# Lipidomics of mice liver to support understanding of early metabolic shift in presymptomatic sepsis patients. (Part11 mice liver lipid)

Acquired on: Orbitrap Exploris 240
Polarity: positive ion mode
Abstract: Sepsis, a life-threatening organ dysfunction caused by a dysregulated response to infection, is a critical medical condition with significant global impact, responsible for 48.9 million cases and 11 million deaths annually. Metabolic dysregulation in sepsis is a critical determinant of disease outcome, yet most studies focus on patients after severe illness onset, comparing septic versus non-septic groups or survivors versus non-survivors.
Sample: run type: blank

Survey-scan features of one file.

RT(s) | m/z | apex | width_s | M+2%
789 | 803.919 | 2.1e5 | 5 | -
790 | 1072.307 | 1.4e6 | 4 | 96
790 | 778.073 | 4.4e5 | 9 | -
790 | 789.577 | 3.5e5 | 7 | -
790 | 716.524 | 3.3e5 | 8 | -
790 | 468.390 | 3.0e5 | 16 | -
790 | 762.890 | 2.8e5 | 3 | -
790 | 1082.551 | 2.8e5 | 5 | -
790 | 801.964 | 2.2e5 | 4 | -
790 | 846.231 | 2.1e5 | 8 | -
791 | 869.447 | 3.6e5 | 5 | -
791 | 765.313 | 3.4e5 | 9 | -
791 | 728.538 | 3.2e5 | 10 | -
791 | 1082.302 | 3.1e5 | 14 | -
791 | 710.520 | 3.0e5 | 17 | -
791 | 775.067 | 2.8e5 | 4 | -
791 | 876.640 | 2.8e5 | 5 | -
791 | 796.460 | 2.8e5 | 9 | -
791 | 704.517 | 2.4e5 | 11 | -
791 | 778.324 | 2.3e5 | 4 | -
791 | 699.517 | 2.3e5 | 9 | -
791 | 790.830 | 4.5e5 | 8 | -
791 | 798.212 | 4.3e5 | 9 | -
791 | 526.431 | 4.2e5 | 20 | -
791 | 815.600 | 4.0e5 | 14 | -
791 | 1096.812 | 3.4e5 | 15 | -
791 | 791.584 | 3.2e5 | 10 | -
791 | 760.059 | 3.1e5 | 9 | -
791 | 847.618 | 3.0e5 | 9 | -
791 | 737.389 | 2.8e5 | 6 | -
791 | 777.236 | 2.4e5 | 7 | -
791 | 772.067 | 2.4e5 | 5 | -
791 | 739.886 | 2.3e5 | 6 | -
791 | 540.447 | 2.3e5 | 13 | -
791 | 757.889 | 2.3e5 | 3 | -
791 | 731.037 | 2.3e5 | 6 | -
792 | 740.549 | 6.0e5 | 13 | -
792 | 836.618 | 5.9e5 | 12 | -
792 | 776.574 | 5.3e5 | 14 | -
792 | 482.405 | 4.1e5 | 20 | -
